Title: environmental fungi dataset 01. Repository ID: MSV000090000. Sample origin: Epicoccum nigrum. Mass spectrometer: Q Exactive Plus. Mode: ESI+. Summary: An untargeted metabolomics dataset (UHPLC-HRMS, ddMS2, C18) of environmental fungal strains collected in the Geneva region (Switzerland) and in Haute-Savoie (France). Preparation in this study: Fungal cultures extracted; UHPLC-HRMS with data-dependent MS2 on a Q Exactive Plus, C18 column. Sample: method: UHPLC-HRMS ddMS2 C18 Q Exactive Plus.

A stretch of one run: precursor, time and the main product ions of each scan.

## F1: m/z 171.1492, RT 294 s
55.0551 = 133, 69.0706 = 26, 72.0452 = 593, 83.0862 = 146, 89.0715 = 609, 93.0578 = 28, 94.0611 = 31, 97.0080 = 31, 171.1492 = 999

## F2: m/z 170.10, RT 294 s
55.9352 = 29, 65.0393 = 6, 65.9575 = 21, 65.9612 = 9, 70.9585 = 6, 88.9693 = 25, 92.0500 = 144, 93.0579 = 211, 114.9717 = 6, 128.9510 = 130, 146.9615 = 130, 153.0697 = 7, 170.0965 = 999

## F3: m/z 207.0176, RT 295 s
55.0187 = 353, 115.0217 = 31, 115.9645 = 999, 116.9722 = 285, 129.9805 = 26, 133.0648 = 28, 133.9748 = 553, 143.0163 = 408, 156.9910 = 78, 165.9912 = 107, 175.0426 = 44, 184.0019 = 257

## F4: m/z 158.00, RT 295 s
57.0707 = 41, 78.9978 = 147, 97.0082 = 477, 102.0919 = 93, 106.9924 = 261, 115.9644 = 25, 125.0028 = 999, 139.0181 = 52, 148.0186 = 40, 158.0030 = 27

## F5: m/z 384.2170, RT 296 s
69.0707 = 65, 107.0499 = 105, 107.0862 = 27, 134.0602 = 172, 162.0551 = 86, 204.0660 = 107, 216.0657 = 344, 230.0810 = 127, 242.0812 = 74, 244.0974 = 76, 248.0553 = 296, 260.0916 = 80, 272.0930 = 56, 282.1128 = 77, 296.1281 = 210, 298.1443 = 115, 366.2067 = 999, 384.2170 = 535

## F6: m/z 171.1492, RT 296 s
55.0551 = 128, 69.0705 = 34, 72.0452 = 559, 83.0863 = 141, 89.0716 = 641, 92.0500 = 25, 93.0578 = 26, 94.0611 = 26, 148.0185 = 15, 171.1493 = 999

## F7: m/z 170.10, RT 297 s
55.9353 = 24, 65.0393 = 16, 66.9423 = 8, 70.9585 = 7, 88.9689 = 19, 92.0501 = 140, 93.0579 = 215, 128.9510 = 125, 146.9614 = 115, 146.9814 = 12, 153.0701 = 6, 170.0965 = 999

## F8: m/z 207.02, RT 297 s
55.0187 = 409, 73.0653 = 22, 102.9566 = 21, 115.0212 = 74, 115.9644 = 999, 116.9722 = 285, 119.0170 = 21, 129.9803 = 34, 133.0647 = 40, 133.9749 = 528, 142.9755 = 20, 143.0163 = 429, 156.9909 = 45, 165.9913 = 126, 175.0423 = 33, 184.0014 = 239

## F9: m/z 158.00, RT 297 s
57.0707 = 46, 78.9977 = 116, 97.0082 = 563, 102.0919 = 91, 106.9925 = 259, 115.9644 = 29, 125.0028 = 999, 139.0185 = 29, 148.0182 = 40

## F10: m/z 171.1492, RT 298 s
55.0551 = 97, 69.0706 = 28, 72.0452 = 576, 83.0862 = 138, 89.0716 = 581, 94.0612 = 29, 97.0081 = 27, 148.0188 = 33, 171.1493 = 999

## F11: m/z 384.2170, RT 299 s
69.0706 = 40, 106.0657 = 28, 107.0496 = 53, 119.0497 = 31, 134.0604 = 129, 162.0555 = 36, 204.0663 = 107, 216.0659 = 304, 230.0814 = 158, 242.0818 = 103, 244.0983 = 35, 248.0550 = 245, 260.0925 = 50, 282.1126 = 61, 296.1280 = 147, 298.1439 = 87, 366.2063 = 999, 384.2170 = 477

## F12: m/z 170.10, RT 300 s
55.9353 = 27, 66.9443 = 14, 88.9689 = 14, 92.0501 = 130, 93.0579 = 204, 128.9510 = 103, 146.9615 = 110, 153.0697 = 13, 170.0966 = 999

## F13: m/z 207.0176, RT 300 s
55.0187 = 348, 115.0216 = 39, 115.9645 = 999, 116.9723 = 292, 119.0164 = 28, 129.9800 = 31, 133.9749 = 475, 143.0163 = 386, 156.9913 = 69, 165.9913 = 126, 175.0425 = 26, 184.0017 = 272, 193.0715 = 23

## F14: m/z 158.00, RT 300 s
57.0707 = 37, 74.9382 = 29, 78.9978 = 143, 97.0082 = 513, 102.0919 = 93, 106.9924 = 275, 125.0028 = 999, 139.0184 = 37, 148.0186 = 50

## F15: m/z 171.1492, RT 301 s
55.0552 = 88, 69.0706 = 29, 72.0452 = 568, 83.0863 = 155, 89.0716 = 601, 92.0500 = 25, 94.0611 = 30, 97.0081 = 27, 148.0179 = 13, 171.1494 = 999

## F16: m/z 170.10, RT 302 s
55.9353 = 26, 66.9441 = 15, 88.9690 = 17, 92.0501 = 141, 93.0579 = 206, 113.9637 = 6, 128.9510 = 103, 146.9615 = 104, 153.0704 = 8, 170.0966 = 999

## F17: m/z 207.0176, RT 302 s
55.0187 = 291, 115.0215 = 68, 115.9645 = 999, 116.9721 = 240, 129.9798 = 35, 133.9748 = 470, 143.0163 = 380, 156.9909 = 79, 165.9912 = 128, 175.0417 = 28, 184.0021 = 309

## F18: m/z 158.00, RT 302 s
57.0706 = 47, 78.9977 = 157, 97.0082 = 543, 102.0919 = 95, 106.9924 = 288, 125.0028 = 999, 139.0183 = 49, 148.0188 = 37

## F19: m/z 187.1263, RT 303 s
55.9353 = 249, 83.0863 = 245, 88.0222 = 999, 90.9484 = 188, 116.9520 = 281, 117.9600 = 263, 118.9677 = 864, 119.9755 = 744, 123.9454 = 109, 128.9513 = 141, 134.9624 = 306, 135.9698 = 146, 141.9835 = 121, 146.9613 = 130, 163.9404 = 292, 163.9648 = 328, 181.9506 = 194, 187.1263 = 634

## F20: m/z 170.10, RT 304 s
55.9352 = 20, 65.0394 = 5, 66.9423 = 7, 66.9457 = 6, 88.9691 = 7, 92.0500 = 130, 93.0579 = 202, 128.9511 = 97, 146.9614 = 94, 153.0696 = 13, 170.0965 = 999

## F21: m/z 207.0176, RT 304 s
55.0188 = 315, 84.9464 = 20, 102.9567 = 23, 115.0216 = 78, 115.9644 = 999, 116.9723 = 332, 133.9748 = 387, 138.9802 = 28, 143.0164 = 396, 156.9911 = 52, 165.9910 = 86, 184.0016 = 253

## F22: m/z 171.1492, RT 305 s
55.0552 = 97, 69.0706 = 14, 72.0452 = 572, 83.0863 = 143, 89.0716 = 627, 92.0498 = 13, 93.0581 = 16, 94.0609 = 14, 97.0082 = 16, 171.1493 = 999

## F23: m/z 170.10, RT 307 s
55.9352 = 15, 65.0395 = 9, 66.9450 = 11, 88.9690 = 18, 92.0501 = 150, 93.0579 = 242, 114.9717 = 5, 128.9509 = 113, 146.9614 = 97, 153.0704 = 8, 170.0966 = 999

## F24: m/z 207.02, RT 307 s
55.0188 = 311, 74.9384 = 27, 115.0217 = 68, 115.9645 = 999, 116.9722 = 272, 133.9748 = 496, 143.0164 = 381, 156.9910 = 84, 165.9916 = 101, 175.0432 = 28, 184.0017 = 285

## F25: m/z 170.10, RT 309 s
55.9351 = 19, 65.0394 = 6, 92.0501 = 152, 93.0579 = 202, 128.9510 = 100, 146.9615 = 98, 153.0696 = 7, 170.0965 = 999

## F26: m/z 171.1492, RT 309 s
55.0551 = 110, 69.0706 = 33, 72.0452 = 547, 83.0862 = 144, 89.0716 = 685, 93.0532 = 24, 94.0612 = 27, 171.1494 = 999

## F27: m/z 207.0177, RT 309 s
55.0187 = 297, 65.9154 = 66, 65.9194 = 85, 84.9462 = 24, 102.9567 = 21, 115.0217 = 30, 115.9645 = 999, 116.9723 = 344, 133.9747 = 496, 142.9751 = 22, 143.0164 = 360, 156.9909 = 73, 165.9912 = 114, 175.0426 = 31, 184.0016 = 259

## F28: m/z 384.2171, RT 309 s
69.0707 = 186, 83.0860 = 50, 106.0656 = 96, 107.0499 = 159, 134.0602 = 531, 162.0553 = 112, 163.1476 = 56, 204.0657 = 533, 216.0665 = 166, 230.0816 = 144, 244.0968 = 60, 248.0555 = 242, 260.0926 = 97, 282.1140 = 59, 296.1287 = 253, 298.1449 = 131, 366.2064 = 999, 384.2170 = 749

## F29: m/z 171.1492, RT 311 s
55.0551 = 80, 69.0707 = 16, 72.0452 = 626, 83.0862 = 172, 89.0716 = 662, 92.0501 = 14, 93.0579 = 34, 94.0612 = 17, 171.1493 = 999

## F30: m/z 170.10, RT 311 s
55.9351 = 16, 65.0393 = 6, 70.9586 = 5, 88.9689 = 15, 92.0501 = 144, 93.0579 = 210, 128.9510 = 92, 146.9614 = 76, 153.0696 = 8, 170.0965 = 999

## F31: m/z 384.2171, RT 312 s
66.9470 = 92, 69.0706 = 148, 106.0655 = 54, 107.0498 = 145, 134.0602 = 453, 162.0547 = 110, 204.0658 = 529, 216.0650 = 62, 230.0809 = 147, 244.0977 = 122, 248.0556 = 272, 260.0921 = 55, 272.0911 = 51, 282.1136 = 49, 296.1281 = 145, 298.1440 = 126, 366.2069 = 999, 384.2172 = 706

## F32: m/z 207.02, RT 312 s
55.0187 = 191, 102.9568 = 31, 115.9645 = 999, 116.9723 = 246, 133.9749 = 447, 143.0163 = 313, 156.9910 = 58, 165.9915 = 90, 184.0018 = 223

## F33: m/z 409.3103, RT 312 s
71.0863 = 389, 75.9029 = 23, 115.0167 = 24, 155.0866 = 39, 173.0965 = 504, 176.8849 = 26, 409.3112 = 999

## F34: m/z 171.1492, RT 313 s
55.0551 = 101, 69.0707 = 13, 72.0452 = 574, 83.0863 = 134, 89.0716 = 577, 92.0499 = 12, 93.0579 = 38, 94.0612 = 30, 97.0081 = 15, 171.1494 = 999

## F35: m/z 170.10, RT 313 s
55.9352 = 15, 65.0394 = 8, 88.9691 = 6, 92.0501 = 138, 93.0579 = 201, 128.9511 = 80, 146.9613 = 70, 146.9820 = 5, 153.0710 = 5, 170.0966 = 999

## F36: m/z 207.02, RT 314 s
55.0187 = 229, 84.9464 = 34, 115.0217 = 36, 115.9645 = 999, 116.9722 = 258, 129.9804 = 26, 133.9748 = 380, 143.0164 = 312, 156.9905 = 67, 165.9909 = 77, 184.0017 = 250

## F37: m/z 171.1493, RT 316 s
55.0552 = 98, 69.0706 = 35, 72.0452 = 573, 83.0863 = 147, 89.0716 = 595, 93.0580 = 27, 94.0612 = 27, 171.1494 = 999

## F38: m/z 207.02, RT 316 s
55.0188 = 235, 115.0218 = 26, 115.9646 = 999, 116.9726 = 243, 133.9749 = 468, 143.0163 = 244, 156.9909 = 73, 165.9911 = 98, 175.0429 = 20, 184.0015 = 310

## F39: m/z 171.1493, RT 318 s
55.0552 = 74, 69.0706 = 25, 72.0452 = 558, 83.0863 = 170, 88.9529 = 13, 89.0716 = 553, 93.0582 = 24, 94.0614 = 28, 171.1494 = 999

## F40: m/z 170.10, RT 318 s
55.9353 = 15, 65.0394 = 7, 88.9691 = 6, 92.0501 = 133, 93.0579 = 248, 128.9510 = 97, 146.9616 = 65, 153.0703 = 6, 170.0966 = 999

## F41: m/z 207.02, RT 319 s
55.0188 = 244, 98.9619 = 22, 102.9570 = 20, 115.0215 = 33, 115.9645 = 999, 116.9722 = 280, 129.9801 = 22, 133.9748 = 438, 142.9758 = 22, 143.0162 = 310, 156.9913 = 59, 165.9913 = 95, 175.0424 = 30, 184.0015 = 271

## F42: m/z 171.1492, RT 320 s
55.0551 = 88, 69.0705 = 25, 72.0452 = 569, 83.0862 = 151, 89.0716 = 602, 93.0529 = 15, 93.0578 = 18, 171.1494 = 999

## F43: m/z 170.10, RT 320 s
55.9352 = 17, 65.0395 = 9, 66.9631 = 9, 88.9692 = 8, 92.0501 = 122, 93.0579 = 217, 114.9718 = 6, 128.9510 = 79, 146.9616 = 79, 153.0697 = 8, 170.0966 = 999

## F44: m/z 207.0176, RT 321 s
55.0188 = 301, 115.0216 = 62, 115.9645 = 999, 116.9722 = 204, 133.9748 = 407, 143.0165 = 333, 156.9910 = 68, 165.9914 = 62, 184.0017 = 232

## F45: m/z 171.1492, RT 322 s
55.0551 = 99, 69.0706 = 15, 72.0452 = 614, 83.0862 = 141, 89.0716 = 606, 93.0580 = 26, 94.0610 = 25, 171.1493 = 999

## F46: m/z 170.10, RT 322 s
55.9352 = 17, 65.0394 = 8, 66.0150 = 18, 88.9689 = 6, 92.0501 = 138, 93.0579 = 196, 128.9510 = 84, 146.9615 = 67, 153.0704 = 8, 170.0965 = 999

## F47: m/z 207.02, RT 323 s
55.0188 = 261, 95.0863 = 20, 115.0220 = 31, 115.9645 = 999, 116.9722 = 241, 133.9748 = 475, 143.0165 = 260, 156.9913 = 32, 165.9917 = 73, 184.0016 = 280

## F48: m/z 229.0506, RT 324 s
83.0865 = 31, 133.0141 = 27, 229.0506 = 999

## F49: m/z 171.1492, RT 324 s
55.0551 = 117, 65.9586 = 59, 69.0707 = 30, 72.0452 = 551, 83.0863 = 140, 89.0716 = 579, 92.0500 = 13, 93.0580 = 15, 107.0865 = 12, 171.1493 = 999

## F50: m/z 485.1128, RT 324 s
60.0327 = 46, 65.8277 = 140, 65.8315 = 269, 74.7492 = 56, 76.0995 = 38, 95.6837 = 37, 125.2407 = 45, 129.6740 = 37, 151.4362 = 38, 485.1125 = 999

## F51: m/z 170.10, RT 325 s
55.9351 = 15, 65.0393 = 6, 92.0500 = 121, 93.0579 = 213, 128.9509 = 75, 146.9615 = 61, 153.0699 = 13, 170.0965 = 999

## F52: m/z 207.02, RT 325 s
55.0187 = 260, 115.0214 = 57, 115.9644 = 999, 116.9722 = 293, 129.9797 = 22, 133.9748 = 437, 143.0164 = 285, 156.9911 = 58, 165.9915 = 95, 175.0430 = 21, 184.0017 = 226

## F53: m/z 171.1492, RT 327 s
55.0551 = 98, 65.9586 = 28, 65.9622 = 17, 67.0550 = 13, 69.0706 = 16, 72.0452 = 585, 83.0862 = 168, 89.0716 = 613, 92.0500 = 12, 93.0582 = 14, 94.0612 = 30, 171.1494 = 999

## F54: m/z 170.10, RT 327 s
55.9352 = 8, 65.0394 = 7, 92.0501 = 144, 93.0579 = 195, 128.9511 = 78, 146.9613 = 59, 153.0700 = 15, 170.0965 = 999

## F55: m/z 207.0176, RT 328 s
55.0187 = 200, 115.0217 = 25, 115.9644 = 999, 116.9722 = 247, 129.9799 = 20, 133.9748 = 406, 143.0164 = 254, 156.9907 = 72, 165.9910 = 97, 184.0017 = 250

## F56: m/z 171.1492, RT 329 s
55.0551 = 80, 65.9599 = 56, 69.0706 = 30, 72.0452 = 494, 83.0862 = 125, 89.0716 = 591, 93.0580 = 15, 94.0614 = 13, 171.1494 = 999

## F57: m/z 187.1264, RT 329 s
55.0552 = 91, 55.9353 = 93, 60.9389 = 106, 83.0863 = 181, 88.0222 = 999, 90.9482 = 75, 116.9521 = 324, 117.9599 = 238, 118.9677 = 923, 119.9755 = 849, 123.9458 = 50, 134.9624 = 272, 135.9702 = 145, 141.9837 = 127, 163.9404 = 145, 163.9650 = 323, 181.9513 = 120, 187.1264 = 538

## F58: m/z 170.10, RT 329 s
55.9351 = 7, 65.0393 = 8, 92.0501 = 124, 93.0579 = 191, 128.9508 = 71, 146.9613 = 51, 153.0698 = 15, 170.0965 = 999

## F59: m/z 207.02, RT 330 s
55.0188 = 221, 115.0215 = 25, 115.9645 = 999, 116.9722 = 264, 129.9799 = 31, 133.9748 = 439, 143.0165 = 263, 156.9909 = 73, 165.9911 = 96, 184.0014 = 213

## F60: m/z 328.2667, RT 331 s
62.9903 = 32, 75.0268 = 513, 93.0372 = 999, 107.0525 = 29, 117.0734 = 726, 179.8250 = 22, 304.2299 = 241, 328.2668 = 404

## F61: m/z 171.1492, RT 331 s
55.0551 = 109, 69.0705 = 15, 72.0452 = 593, 83.0862 = 142, 89.0716 = 622, 92.0501 = 15, 93.0579 = 29, 94.0609 = 14, 171.1493 = 999

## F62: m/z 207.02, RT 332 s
55.0187 = 250, 74.9383 = 24, 84.9467 = 23, 115.0216 = 62, 115.9645 = 999, 116.9722 = 279, 133.9749 = 416, 143.0163 = 237, 156.9910 = 87, 165.9909 = 96, 184.0018 = 241, 207.0177 = 21

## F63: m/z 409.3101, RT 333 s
71.0500 = 497, 91.9352 = 26, 123.1171 = 33, 173.0966 = 139, 211.1489 = 44, 269.1899 = 47, 325.6812 = 27, 409.3105 = 999

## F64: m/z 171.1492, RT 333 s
55.0551 = 87, 69.0706 = 29, 72.0452 = 565, 83.0863 = 150, 89.0716 = 551, 92.0499 = 15, 93.0579 = 15, 94.0613 = 25, 171.1493 = 999

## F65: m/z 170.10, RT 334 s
55.9352 = 13, 65.0393 = 15, 88.9690 = 8, 92.0501 = 147, 93.0579 = 206, 128.9509 = 68, 146.9616 = 64, 153.0698 = 7, 170.0966 = 999

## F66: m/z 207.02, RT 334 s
55.0187 = 186, 102.9568 = 26, 115.0215 = 63, 115.9644 = 999, 116.9722 = 241, 119.0161 = 21, 133.9747 = 474, 143.0162 = 229, 156.9907 = 67, 165.9910 = 116, 184.0015 = 271

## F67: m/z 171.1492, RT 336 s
55.0551 = 120, 65.9563 = 20, 65.9601 = 41, 69.0706 = 38, 72.0452 = 584, 83.0862 = 157, 89.0716 = 629, 93.0579 = 26, 94.0608 = 23, 171.1493 = 999

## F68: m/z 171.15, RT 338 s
55.0552 = 102, 69.0707 = 59, 72.0452 = 533, 83.0863 = 137, 89.0716 = 566, 93.0579 = 25, 94.0613 = 33, 135.1170 = 11, 171.1493 = 999

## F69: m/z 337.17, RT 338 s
131.0004 = 143, 140.9845 = 190, 143.0000 = 139, 155.0004 = 100, 157.0158 = 85, 167.0009 = 35, 169.0162 = 100, 170.9956 = 75, 174.9899 = 175, 183.0319 = 36, 185.0114 = 80, 189.0057 = 323, 199.0269 = 80, 203.0217 = 126, 225.0422 = 145, 239.0581 = 111, 335.1513 = 130, 337.1676 = 999

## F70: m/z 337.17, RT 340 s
116.9848 = 123, 131.0001 = 192, 140.9849 = 176, 143.0009 = 138, 155.0009 = 68, 157.0160 = 83, 167.0364 = 37, 169.0164 = 80, 170.9949 = 75, 174.9901 = 210, 183.0319 = 33, 185.0107 = 96, 189.0058 = 342, 203.0215 = 96, 225.0422 = 147, 239.0575 = 146, 335.1520 = 94, 337.1678 = 999

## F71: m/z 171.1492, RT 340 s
55.0551 = 84, 69.0705 = 34, 72.0452 = 518, 83.0863 = 146, 89.0716 = 600, 93.0578 = 26, 94.0612 = 29, 153.1276 = 13, 171.1494 = 999

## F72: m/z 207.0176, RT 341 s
55.0187 = 211, 66.0238 = 107, 74.9382 = 21, 84.9464 = 21, 115.0219 = 30, 115.9645 = 999, 116.9723 = 246, 133.9748 = 450, 143.0162 = 223, 156.9906 = 59, 165.9913 = 87, 184.0018 = 230

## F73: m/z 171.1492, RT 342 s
55.0551 = 103, 69.0707 = 43, 72.0452 = 568, 83.0862 = 148, 89.0716 = 604, 92.0500 = 12, 93.0532 = 13, 93.0583 = 13, 171.1493 = 999

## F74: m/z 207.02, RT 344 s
55.0188 = 198, 65.9573 = 105, 65.9611 = 37, 102.9570 = 20, 115.0215 = 31, 115.9645 = 999, 116.9723 = 331, 129.9797 = 28, 133.9748 = 514, 143.0163 = 256, 156.9909 = 73, 165.9906 = 124, 184.0020 = 302, 189.1645 = 26
